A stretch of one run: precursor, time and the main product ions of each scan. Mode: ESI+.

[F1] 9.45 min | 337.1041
337.101	100
335.170	21
311.152	26
271.126	18
203.070	26
200.942	17
186.103	30
184.892	22
176.135	23
169.987	21
167.920	18

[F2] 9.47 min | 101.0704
101.072	100

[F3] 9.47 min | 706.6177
706.616	100
704.605	16
703.008	12
579.379	11
504.843	11
405.281	13
314.246	12
301.135	12
296.879	12
284.273	28
283.265	78
269.248	35
267.206	12
255.230	18
224.166	13
217.109	11
155.108	11
89.063	12

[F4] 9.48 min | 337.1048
337.104	100
322.153	47
320.282	36
269.098	17
250.887	59
227.096	42
226.907	38
210.929	22
199.095	28
190.912	42
139.004	5

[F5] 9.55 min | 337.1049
337.104	100
333.792	14
327.344	12
321.258	20
302.807	14
292.991	20
292.083	12
268.104	27
251.035	2
215.119	17
210.906	18
208.915	32
200.948	28
190.901	24
186.040	20
132.986	14
89.058	15

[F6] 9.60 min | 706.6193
706.618	76
704.614	36
469.335	32
441.305	31
360.239	29
342.764	22
284.269	53
283.262	100
282.257	25
281.816	23
281.247	80
279.232	22
263.098	33
261.107	44
255.228	62
175.100	26
151.150	22
133.084	24

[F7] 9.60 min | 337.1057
337.109	100
319.275	32
302.143	28
298.330	62
285.072	28
268.850	45
267.180	45
267.099	33
237.089	21
227.968	30
158.962	36
153.129	41
133.087	27

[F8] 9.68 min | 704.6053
704.603	65
687.580	13
679.431	12
670.501	11
638.670	12
528.630	13
483.701	13
338.970	11
283.258	17
282.256	14
281.246	100
267.229	15
253.218	17
219.213	11
191.179	11
175.130	16
117.093	10
99.047	14

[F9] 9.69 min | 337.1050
337.107	100
320.949	52
320.287	9
319.285	36
291.187	25
275.181	25
267.093	31
252.872	36
247.133	28
202.900	32
190.901	32
182.949	41
170.961	25
151.096	37
135.004	39

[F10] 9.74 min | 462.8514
461.335	50
447.327	48
379.817	47
326.902	60
325.168	48
304.931	42
294.961	37
266.197	42
258.943	45
226.951	74
202.903	50
176.975	36
158.982	46
158.964	100
150.023	45
107.970	42
97.106	74
90.976	97

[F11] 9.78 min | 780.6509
780.656	68
778.911	18
775.254	19
694.000	18
564.394	17
350.760	17
346.232	18
312.289	18
300.969	17
283.271	18
281.265	23
281.240	26
269.246	100
258.130	21
255.232	85
226.948	35
117.091	44
82.942	17

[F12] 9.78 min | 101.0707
101.071	100
91.696	55

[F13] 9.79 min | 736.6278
736.632	79
735.040	48
558.792	53
554.707	48
430.911	48
362.934	72
332.819	49
326.894	51
310.297	53
309.281	59
281.247	47
269.244	100
255.236	63
243.142	47
231.200	45
227.005	51
168.079	52
165.162	45

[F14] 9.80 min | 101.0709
101.070	100

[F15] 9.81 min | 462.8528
421.361	22
414.796	27
379.758	18
375.170	21
352.904	28
346.788	36
306.227	18
301.804	29
295.083	21
279.086	24
274.930	24
226.948	100
200.965	29
161.125	18
161.021	32
158.965	81
90.978	48
82.989	67

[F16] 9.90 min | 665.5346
665.536	100
663.578	69
662.589	41
498.895	26
445.264	28
430.931	26
362.923	34
350.808	26
303.063	26
282.250	28
266.187	30
226.950	71
213.120	34
200.841	25
193.190	25
173.947	29
140.128	26
90.975	37

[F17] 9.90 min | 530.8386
484.785	29
418.936	41
394.886	44
363.089	42
350.868	40
347.206	28
345.220	31
328.907	41
294.942	33
282.811	34
281.302	28
256.186	35
254.141	44
226.953	100
192.897	35
184.887	41
158.961	28
90.977	48

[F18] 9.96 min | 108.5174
106.016	14
104.940	12
99.961	11
98.014	100
97.950	18
97.072	27
97.054	10
97.010	56
90.945	20
89.024	23
88.008	26
86.004	26

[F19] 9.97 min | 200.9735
200.973	100
187.946	17
184.983	15
184.158	19
182.960	19
177.956	14
174.995	15
161.970	17
159.973	16
159.949	17
155.974	14
153.960	14
142.967	16
141.932	25
137.966	22
132.959	21
118.002	14
113.980	18

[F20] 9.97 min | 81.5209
79.017	100
77.788	79

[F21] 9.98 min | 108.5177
105.014	8
104.014	9
100.012	9
99.012	11
98.014	31
97.013	10
96.128	8
96.008	31
95.015	11
90.947	50
89.956	7
88.023	18
87.004	100
86.006	20

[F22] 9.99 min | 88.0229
88.022	69
79.019	100

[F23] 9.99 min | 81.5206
79.020	100
77.741	17

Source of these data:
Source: Homo sapiens
MS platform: maXis
Study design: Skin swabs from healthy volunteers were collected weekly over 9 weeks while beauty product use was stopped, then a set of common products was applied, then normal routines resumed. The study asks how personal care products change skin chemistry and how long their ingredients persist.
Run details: time: week 9; method: C18 positive ESI, maXis Q-TOF; clinical group: healthy; material: skin swab, Face; treatment: personal products resumed
Project: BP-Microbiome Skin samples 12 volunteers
